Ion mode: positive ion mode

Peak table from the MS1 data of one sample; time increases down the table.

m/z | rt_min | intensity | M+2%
1467.350 | 5.93 | 1.7e1 | -
311.133 | 5.94 | 3.8e1 | -
1027.326 | 5.94 | 1.8e1 | -
158.011 | 5.95 | 1.6e1 | -
159.970 | 5.96 | 1.1e1 | -
687.200 | 5.97 | 4.0e1 | -
285.174 | 5.98 | 1.3e1 | -
746.216 | 5.99 | 1.1e1 | -
185.987 | 6.00 | 1.5e1 | -
110.016 | 6.01 | 1.6e1 | -
469.116 | 6.03 | 4.8e1 | -
631.175 | 6.04 | 3.8e1 | -
353.093 | 6.05 | 3.0e1 | -
114.977 | 6.05 | 1.0e1 | -
115.964 | 6.07 | 1.3e1 | -
497.153 | 6.07 | 1.1e1 | -
527.160 | 6.08 | 3.3e1 | -
827.283 | 6.08 | 1.0e1 | -
331.083 | 6.09 | 4.4e1 | -
761.204 | 6.09 | 3.2e1 | -
158.005 | 6.10 | 2.2e1 | -
672.205 | 6.10 | 2.0e1 | -
479.145 | 6.11 | 1.2e1 | -
777.222 | 6.11 | 1.2e1 | -
629.135 | 6.12 | 4.7e1 | -
143.969 | 6.12 | 1.3e1 | -
145.926 | 6.13 | 1.0e1 | -
331.089 | 6.14 | 2.9e1 | -
201.013 | 6.15 | 2.0e1 | -
112.961 | 6.17 | 1.3e1 | -
102.092 | 6.20 | 2.1e1 | -
130.014 | 6.22 | 1.1e1 | -
342.318 | 6.22 | 4.2e1 | -
659.202 | 6.22 | 2.6e1 | -
130.969 | 6.23 | 4.4e1 | -
100.510 | 6.24 | 1.4e1 | -
110.019 | 6.26 | 2.1e1 | -
509.152 | 6.27 | 3.8e1 | -
112.017 | 6.27 | 2.5e1 | -
142.961 | 6.27 | 1.0e1 | -
690.212 | 6.27 | 4.6e1 | -
479.130 | 6.27 | 1.0e1 | -
510.162 | 6.28 | 1.5e1 | -
431.144 | 6.29 | 3.9e1 | -
155.004 | 6.29 | 3.0e1 | -
179.146 | 6.30 | 4.4e1 | -
613.173 | 6.32 | 3.3e1 | -
169.977 | 6.33 | 1.5e1 | -
669.187 | 6.33 | 3.7e1 | -
457.124 | 6.33 | 3.1e1 | -
114.971 | 6.33 | 1.0e1 | -
670.211 | 6.34 | 2.1e1 | -
100.508 | 6.34 | 1.7e1 | -
117.945 | 6.35 | 1.0e1 | -
478.160 | 6.36 | 3.4e1 | -
442.273 | 6.36 | 3.2e1 | -
186.963 | 6.38 | 2.9e1 | -
169.977 | 6.38 | 1.5e1 | -
111.983 | 6.39 | 1.9e1 | -
401.166 | 6.40 | 1.0e1 | -
555.156 | 6.43 | 1.6e1 | -
186.959 | 6.44 | 3.3e1 | -
149.135 | 6.44 | 1.0e1 | -
925.261 | 6.44 | 1.0e1 | -
130.006 | 6.44 | 1.0e1 | -
420.114 | 6.45 | 2.6e1 | -
185.991 | 6.45 | 1.5e1 | -
405.125 | 6.46 | 2.3e1 | -
1461.507 | 6.46 | 1.6e1 | -
143.961 | 6.46 | 1.2e1 | -
166.088 | 6.47 | 2.4e1 | -
1462.012 | 6.49 | 1.9e1 | -
100.512 | 6.50 | 1.8e1 | -
111.520 | 6.51 | 1.1e1 | -
130.011 | 6.53 | 1.1e1 | -
114.970 | 6.53 | 9.1e0 | -
112.017 | 6.54 | 2.7e1 | -
186.962 | 6.55 | 3.1e1 | -
100.509 | 6.55 | 1.9e1 | -
155.003 | 6.57 | 3.0e1 | -
110.018 | 6.57 | 1.8e1 | -
139.997 | 6.59 | 1.1e1 | -
549.314 | 6.60 | 2.5e1 | -
800.296 | 6.60 | 1.8e1 | -
182.987 | 6.63 | 2.1e1 | -
185.989 | 6.64 | 1.3e1 | -
143.958 | 6.66 | 1.2e1 | -
110.020 | 6.67 | 2.1e1 | -
115.964 | 6.67 | 1.5e1 | -
111.985 | 6.68 | 2.1e1 | -
100.512 | 6.69 | 1.2e1 | -
111.524 | 6.69 | 1.0e1 | -
186.958 | 6.70 | 3.6e1 | -
115.969 | 6.71 | 2.0e1 | -
159.121 | 6.72 | 1.6e1 | -
155.003 | 6.75 | 3.5e1 | -
128.952 | 6.78 | 4.4e1 | -
102.091 | 6.78 | 2.9e1 | -
822.241 | 6.79 | 1.0e1 | -
112.963 | 6.82 | 1.4e1 | -
171.995 | 6.82 | 1.0e1 | -
201.013 | 6.84 | 2.0e1 | -
110.022 | 6.85 | 2.1e1 | -
130.970 | 6.87 | 4.9e1 | -
112.018 | 6.87 | 2.9e1 | -
128.955 | 6.89 | 4.6e1 | -
158.007 | 6.90 | 1.9e1 | -
111.520 | 6.92 | 1.0e1 | -
130.968 | 6.93 | 4.4e1 | -
114.975 | 6.95 | 1.0e1 | -
184.978 | 6.95 | 1.0e1 | -
112.961 | 6.98 | 1.4e1 | -
497.151 | 7.00 | 5.5e1 | -
557.173 | 7.00 | 5.0e1 | -
241.883 | 7.00 | 1.3e1 | -
491.140 | 7.01 | 1.1e1 | -
509.154 | 7.03 | 1.7e1 | -
159.969 | 7.03 | 1.5e1 | -
114.977 | 7.03 | 1.0e1 | -
839.252 | 7.04 | 2.3e1 | -
111.985 | 7.04 | 2.2e1 | -
201.004 | 7.04 | 1.4e1 | -
114.971 | 7.04 | 1.3e1 | -
184.993 | 7.05 | 1.0e1 | -
330.073 | 7.06 | 2.2e1 | -
158.005 | 7.06 | 1.6e1 | -
142.965 | 7.06 | 1.0e1 | -
111.988 | 7.07 | 2.0e1 | -
185.987 | 7.07 | 1.8e1 | -
115.966 | 7.08 | 2.0e1 | -
128.953 | 7.09 | 4.3e1 | -
154.996 | 7.09 | 3.3e1 | -
171.998 | 7.09 | 1.4e1 | -
130.969 | 7.10 | 4.9e1 | -
158.010 | 7.10 | 1.8e1 | -
182.994 | 7.10 | 1.7e1 | -
586.412 | 7.13 | 2.9e1 | -
1043.587 | 7.13 | 1.0e1 | -
695.408 | 7.14 | 6.2e1 | -
717.374 | 7.14 | 5.6e1 | -
1091.499 | 7.14 | 5.5e1 | -
692.361 | 7.14 | 4.7e1 | -
133.104 | 7.14 | 4.5e1 | -
706.385 | 7.14 | 3.9e1 | -
1095.530 | 7.14 | 2.4e1 | -
125.097 | 7.14 | 1.7e1 | -
109.104 | 7.14 | 1.1e1 | -
167.146 | 7.15 | 5.1e1 | -
717.388 | 7.15 | 4.5e1 | -
135.118 | 7.15 | 4.0e1 | -
265.224 | 7.15 | 2.7e1 | -
111.084 | 7.15 | 1.3e1 | -
214.154 | 7.15 | 1.2e1 | -
119.085 | 7.15 | 1.1e1 | -
307.097 | 7.15 | 4.9e1 | -
267.071 | 7.15 | 4.5e1 | -
239.184 | 7.15 | 3.2e1 | -
424.157 | 7.15 | 3.1e1 | -
374.298 | 7.16 | 5.6e1 | -
557.170 | 7.16 | 5.4e1 | -
594.302 | 7.16 | 3.3e1 | -
163.040 | 7.17 | 1.9e1 | -
360.278 | 7.18 | 5.8e1 | -
269.080 | 7.18 | 1.6e1 | -
497.149 | 7.19 | 5.4e1 | -
159.119 | 7.19 | 4.4e1 | -
387.151 | 7.20 | 3.1e1 | -
211.140 | 7.22 | 1.0e1 | -
675.250 | 7.24 | 1.1e1 | -
143.958 | 7.25 | 1.2e1 | -
102.019 | 7.26 | 1.0e1 | -
113.017 | 7.29 | 1.1e1 | -
155.003 | 7.32 | 3.0e1 | -
241.886 | 7.32 | 1.6e1 | -
185.987 | 7.33 | 1.6e1 | -
156.971 | 7.33 | 1.0e1 | -
186.964 | 7.34 | 4.0e1 | -
201.009 | 7.34 | 3.0e1 | -
111.983 | 7.35 | 2.0e1 | -
145.934 | 7.36 | 1.1e1 | -
112.018 | 7.37 | 4.1e1 | -
159.967 | 7.37 | 1.2e1 | -
112.963 | 7.37 | 1.1e1 | -
401.185 | 7.38 | 1.9e1 | -
127.045 | 7.38 | 1.1e1 | -
130.968 | 7.39 | 4.8e1 | -
111.520 | 7.40 | 1.3e1 | -
155.003 | 7.41 | 3.2e1 | -
100.510 | 7.42 | 2.2e1 | -
114.968 | 7.42 | 1.3e1 | -
130.970 | 7.43 | 4.4e1 | -
201.014 | 7.44 | 2.1e1 | -
102.095 | 7.45 | 2.3e1 | -
102.093 | 7.46 | 2.0e1 | -
130.012 | 7.46 | 1.0e1 | -
110.020 | 7.47 | 2.7e1 | -
111.523 | 7.47 | 1.1e1 | -
185.989 | 7.48 | 1.4e1 | -
114.977 | 7.48 | 1.2e1 | -
147.120 | 7.49 | 6.1e1 | -
238.070 | 7.49 | 3.5e1 | -
105.069 | 7.49 | 1.0e1 | -
279.101 | 7.50 | 1.2e1 | -
111.985 | 7.51 | 1.6e1 | -
112.016 | 7.52 | 2.8e1 | -
182.980 | 7.53 | 1.5e1 | -
111.520 | 7.53 | 1.2e1 | -
779.327 | 7.55 | 2.0e1 | -
201.018 | 7.55 | 1.4e1 | -
684.479 | 7.56 | 5.9e1 | -
612.304 | 7.56 | 5.8e1 | -
167.147 | 7.56 | 5.4e1 | -
686.452 | 7.56 | 5.1e1 | -
367.159 | 7.56 | 4.4e1 | -
597.302 | 7.56 | 2.5e1 | -
111.084 | 7.56 | 1.2e1 | -
737.406 | 7.56 | 9.8e0 | -
1044.652 | 7.57 | 5.9e1 | 37
721.405 | 7.57 | 5.4e1 | -
1100.565 | 7.57 | 5.0e1 | -
661.491 | 7.57 | 4.8e1 | -
710.415 | 7.57 | 3.6e1 | -
107.086 | 7.57 | 2.3e1 | -
125.097 | 7.57 | 2.1e1 | -
725.413 | 7.57 | 1.9e1 | -
376.314 | 7.58 | 5.7e1 | -
264.073 | 7.58 | 1.6e1 | -
427.172 | 7.58 | 1.2e1 | -
389.166 | 7.59 | 4.3e1 | -
151.116 | 7.59 | 3.9e1 | -
425.180 | 7.59 | 1.3e1 | -
123.121 | 7.59 | 1.3e1 | -
267.073 | 7.59 | 5.4e1 | -
386.173 | 7.59 | 4.0e1 | -
115.969 | 7.59 | 1.0e1 | -
155.006 | 7.60 | 2.2e1 | -
268.071 | 7.60 | 1.4e1 | -
171.105 | 7.61 | 2.8e1 | -
117.072 | 7.63 | 1.1e1 | -
365.181 | 7.63 | 1.0e1 | -
596.318 | 7.64 | 2.9e1 | -
135.120 | 7.66 | 5.6e1 | -
109.107 | 7.66 | 1.4e1 | -
453.289 | 7.67 | 6.1e1 | -
480.241 | 7.67 | 5.9e1 | -
137.134 | 7.67 | 5.7e1 | -
119.088 | 7.67 | 5.5e1 | -
487.244 | 7.67 | 5.0e1 | -
268.087 | 7.67 | 4.8e1 | -
133.105 | 7.67 | 4.4e1 | -
121.105 | 7.67 | 3.5e1 | -
105.072 | 7.67 | 3.2e1 | -
310.098 | 7.67 | 3.1e1 | -
750.302 | 7.67 | 2.9e1 | -
102.095 | 7.67 | 2.2e1 | -
141.095 | 7.67 | 1.1e1 | -
762.299 | 7.67 | 1.0e1 | -
484.253 | 7.68 | 5.9e1 | -
749.308 | 7.68 | 4.2e1 | -
270.087 | 7.68 | 3.4e1 | -
137.096 | 7.68 | 1.4e1 | -
111.525 | 7.69 | 1.1e1 | -
536.163 | 7.70 | 2.0e1 | -
309.112 | 7.70 | 1.9e1 | -
297.109 | 7.70 | 1.4e1 | -
158.965 | 7.71 | 6.0e1 | -
133.103 | 7.72 | 3.2e1 | -
111.983 | 7.72 | 1.7e1 | -
114.971 | 7.73 | 1.1e1 | -
201.014 | 7.74 | 2.0e1 | -
130.968 | 7.75 | 3.7e1 | -
100.509 | 7.77 | 2.0e1 | -
201.009 | 7.77 | 1.7e1 | -
185.990 | 7.77 | 1.4e1 | -
111.987 | 7.79 | 2.1e1 | -
115.968 | 7.80 | 2.0e1 | -
117.966 | 7.80 | 1.0e1 | -
112.959 | 7.81 | 1.5e1 | -
241.891 | 7.83 | 1.7e1 | -
142.963 | 7.84 | 1.5e1 | -
186.962 | 7.86 | 3.6e1 | -
182.983 | 7.86 | 2.6e1 | -
111.522 | 7.88 | 1.3e1 | -
241.887 | 7.89 | 1.4e1 | -
130.011 | 7.89 | 1.0e1 | -
130.971 | 7.90 | 4.6e1 | -
112.962 | 7.90 | 1.2e1 | -
602.350 | 7.91 | 2.0e1 | -
682.286 | 7.91 | 1.5e1 | -
139.992 | 7.91 | 1.3e1 | -
531.303 | 7.91 | 3.9e1 | -
102.093 | 7.91 | 1.2e1 | -
638.235 | 7.92 | 5.6e1 | -
301.256 | 7.92 | 4.8e1 | -
638.249 | 7.93 | 5.4e1 | -
547.286 | 7.93 | 1.5e1 | -
143.961 | 7.93 | 1.5e1 | -
171.993 | 7.93 | 1.3e1 | -
641.271 | 7.93 | 1.1e1 | -
100.508 | 7.94 | 2.0e1 | -
186.962 | 7.95 | 4.2e1 | -
111.984 | 7.95 | 3.0e1 | -
169.982 | 7.95 | 1.4e1 | -
115.969 | 7.96 | 2.1e1 | -
158.004 | 7.96 | 1.8e1 | -
128.955 | 7.97 | 5.1e1 | -
182.990 | 7.97 | 2.5e1 | -
102.095 | 7.98 | 2.2e1 | -
568.334 | 8.01 | 1.8e1 | -
111.521 | 8.02 | 1.6e1 | -
186.965 | 8.02 | 4.2e1 | -
143.964 | 8.02 | 1.1e1 | -
201.012 | 8.03 | 2.7e1 | -
130.014 | 8.04 | 1.0e1 | -
114.972 | 8.06 | 1.4e1 | -
110.017 | 8.07 | 2.4e1 | -
241.883 | 8.08 | 1.9e1 | -
171.991 | 8.08 | 1.1e1 | -
155.003 | 8.09 | 3.2e1 | -
149.028 | 8.12 | 2.5e1 | -
158.008 | 8.13 | 2.2e1 | -
114.973 | 8.13 | 1.3e1 | -
128.955 | 8.16 | 5.2e1 | -
110.020 | 8.17 | 2.9e1 | -
143.965 | 8.18 | 1.7e1 | -
186.964 | 8.19 | 4.3e1 | -
201.012 | 8.19 | 2.3e1 | -
111.987 | 8.19 | 2.2e1 | -
111.981 | 8.19 | 2.3e1 | -
228.204 | 8.21 | 4.3e1 | -
100.509 | 8.21 | 2.3e1 | -
141.000 | 8.21 | 1.2e1 | -
169.983 | 8.21 | 1.0e1 | -
155.003 | 8.22 | 3.8e1 | -
113.015 | 8.23 | 1.0e1 | -
467.285 | 8.23 | 1.0e1 | -
112.959 | 8.24 | 1.5e1 | -
115.966 | 8.24 | 2.1e1 | -
111.521 | 8.25 | 1.7e1 | -
143.960 | 8.26 | 1.2e1 | -
229.204 | 8.28 | 1.2e1 | -
130.011 | 8.30 | 1.6e1 | -
112.019 | 8.32 | 4.8e1 | -
142.968 | 8.32 | 1.3e1 | -
159.969 | 8.32 | 1.2e1 | -
158.006 | 8.35 | 1.6e1 | -
184.991 | 8.37 | 1.4e1 | -
114.973 | 8.38 | 1.3e1 | -
102.097 | 8.39 | 1.6e1 | -
139.992 | 8.40 | 2.2e1 | -
182.984 | 8.41 | 2.4e1 | -
100.015 | 8.41 | 1.2e1 | -
186.961 | 8.43 | 4.1e1 | -
130.969 | 8.45 | 5.0e1 | -
112.520 | 8.45 | 1.0e1 | -
169.984 | 8.46 | 1.5e1 | -
241.885 | 8.46 | 1.4e1 | -
143.957 | 8.46 | 1.5e1 | -
155.003 | 8.48 | 3.4e1 | -
128.953 | 8.52 | 4.4e1 | -
128.957 | 8.55 | 4.8e1 | -
102.094 | 8.56 | 2.3e1 | -
111.522 | 8.56 | 1.4e1 | -
185.990 | 8.57 | 1.8e1 | -
158.006 | 8.58 | 2.2e1 | -
139.997 | 8.58 | 1.7e1 | -
182.981 | 8.59 | 2.5e1 | -
112.019 | 8.61 | 4.1e1 | -
201.011 | 8.63 | 2.7e1 | -
169.979 | 8.63 | 1.6e1 | -
241.891 | 8.64 | 2.0e1 | -
142.970 | 8.65 | 1.1e1 | -
143.960 | 8.67 | 1.2e1 | -
159.975 | 8.67 | 1.2e1 | -
130.968 | 8.68 | 4.3e1 | -
110.021 | 8.70 | 2.8e1 | -
102.089 | 8.71 | 1.5e1 | -
274.281 | 8.71 | 1.0e1 | -
201.014 | 8.72 | 2.3e1 | -
169.982 | 8.72 | 1.3e1 | -
112.962 | 8.73 | 1.2e1 | -
128.955 | 8.74 | 4.6e1 | -
110.018 | 8.75 | 2.5e1 | -
185.991 | 8.76 | 1.6e1 | -
241.889 | 8.78 | 1.7e1 | -
258.899 | 8.78 | 1.4e1 | -
184.982 | 8.79 | 1.2e1 | -
186.962 | 8.79 | 4.8e1 | -
142.965 | 8.80 | 1.2e1 | -
111.521 | 8.81 | 1.7e1 | -
112.017 | 8.83 | 4.8e1 | -
159.972 | 8.83 | 1.5e1 | -
145.931 | 8.83 | 1.2e1 | -
100.012 | 8.84 | 1.3e1 | -
130.970 | 8.85 | 5.1e1 | -
143.968 | 8.86 | 2.0e1 | -
111.985 | 8.86 | 2.0e1 | -
275.210 | 8.86 | 1.9e1 | -
158.005 | 8.86 | 1.8e1 | -
100.510 | 8.90 | 2.7e1 | -
